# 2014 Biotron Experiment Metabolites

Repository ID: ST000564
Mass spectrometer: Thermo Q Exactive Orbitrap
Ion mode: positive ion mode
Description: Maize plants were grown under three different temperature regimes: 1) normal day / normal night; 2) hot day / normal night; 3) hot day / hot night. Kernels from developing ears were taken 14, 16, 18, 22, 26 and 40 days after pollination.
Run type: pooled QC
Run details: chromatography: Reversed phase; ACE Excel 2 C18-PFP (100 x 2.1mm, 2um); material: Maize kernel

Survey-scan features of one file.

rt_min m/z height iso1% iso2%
9.54 103.5324 9.8e4 - -
9.55 102.0621 2.3e5 - -
9.57 102.0231 2.4e5 - -
9.57 90.5074 1.5e5 - -
9.57 102.0563 1.0e5 - -
9.57 70.0132 2.5e5 - -
9.57 102.0457 2.3e5 - -
9.58 112.5201 8.1e4 - -
9.58 198.1489 1.2e5 - -
9.58 389.2511 7.8e4 - -
9.59 91.0282 4.0e5 - -
9.59 216.1597 1.7e5 - -
9.59 83.5175 1.2e5 - -
9.59 202.1804 9.4e4 - -
9.59 224.1624 8.2e4 - -
9.59 99.0144 1.1e5 - -
9.60 195.1384 9.2e5 13 -
9.60 102.0121 1.1e5 - -
9.61 233.0990 1.2e6 23 -
9.61 362.2170 6.3e5 16 -
9.61 389.1548 7.9e4 - -
9.61 212.5860 1.1e6 19 -
9.61 367.1731 3.5e5 25 -
9.61 135.1172 1.9e5 - -
9.61 429.1432 8.9e4 - -
9.61 120.0450 7.7e4 - -
9.62 70.0132 2.3e5 - -
9.62 82.5380 1.6e5 - -
9.62 228.0630 1.0e5 - -
9.62 206.0816 1.4e5 - -
9.63 102.0613 2.3e5 - -
9.63 83.5175 1.2e5 - -
9.63 102.0231 1.8e5 - -
9.64 91.0282 3.8e5 - -
9.64 102.0069 2.3e5 - -
9.65 99.0145 1.1e5 - -
9.65 112.5202 8.9e4 - -
9.66 89.5072 9.5e5 - -
9.67 82.0229 3.0e5 - -
9.67 204.0870 1.5e5 - -
9.68 222.1465 7.7e4 - -
9.69 99.0145 9.8e4 - -
9.70 102.0618 2.4e5 - -
9.71 242.1307 8.2e4 - -
9.71 141.0718 1.4e5 - -
9.71 180.0445 1.0e5 - -
9.71 102.0562 1.0e5 - -
9.72 102.0069 2.4e5 - -
9.72 73.5324 1.3e5 - -
9.74 102.0233 2.4e5 - -
9.75 90.5075 1.3e5 - -
9.75 70.0132 2.3e5 - -
9.76 102.0622 2.4e5 - -
9.76 102.0572 7.5e4 - -
9.76 83.5175 9.3e4 - -
9.77 265.1885 1.1e5 - -
9.79 89.5072 8.6e5 - -
9.79 102.0065 2.0e5 - -
9.80 198.1489 2.2e5 16 -
9.81 220.1310 5.2e5 11 -
9.81 70.0132 2.3e5 - -
9.81 102.0458 2.4e5 - -
9.82 147.0624 3.7e5 - -
9.83 167.5758 2.8e5 - -
9.83 411.0818 1.2e5 23 -
9.83 83.5176 1.1e5 - -
9.84 90.5074 1.4e5 - -
9.85 252.0909 7.6e4 - -
9.85 156.0680 7.6e4 - -
9.86 147.0623 4.3e5 - -
9.86 214.1229 9.6e4 - -
9.86 112.5202 9.4e4 - -
9.88 73.5324 1.2e5 - -
9.88 167.1180 2.0e5 12 -
9.89 233.0787 1.0e6 11 -
9.89 89.5072 9.2e5 - -
9.89 166.0522 9.5e4 - -
9.89 102.0119 8.5e4 - -
9.89 149.0600 1.6e5 - -
9.89 211.0966 1.4e5 - -
9.89 99.0145 1.1e5 - -
9.90 91.0282 3.9e5 - -
9.90 70.0132 2.4e5 - -
9.91 102.0613 2.3e5 - -
9.92 89.5072 7.8e5 - -
9.93 83.5176 1.1e5 - -
9.93 463.1847 9.6e4 30 -
9.94 89.5072 8.5e5 - -
9.94 403.1621 1.1e5 27 -
9.94 265.1413 7.9e4 - -
9.96 102.0458 2.7e5 - -
9.97 176.0708 5.4e5 - -
9.97 130.0654 8.4e4 - -
9.97 102.0233 2.0e5 - -
9.97 102.0116 9.5e4 - -
9.98 102.0616 2.5e5 - -
9.98 103.0376 2.0e5 - -
9.98 122.5831 7.7e4 - -
9.98 70.0132 2.2e5 - -
9.98 102.0064 1.8e5 - -
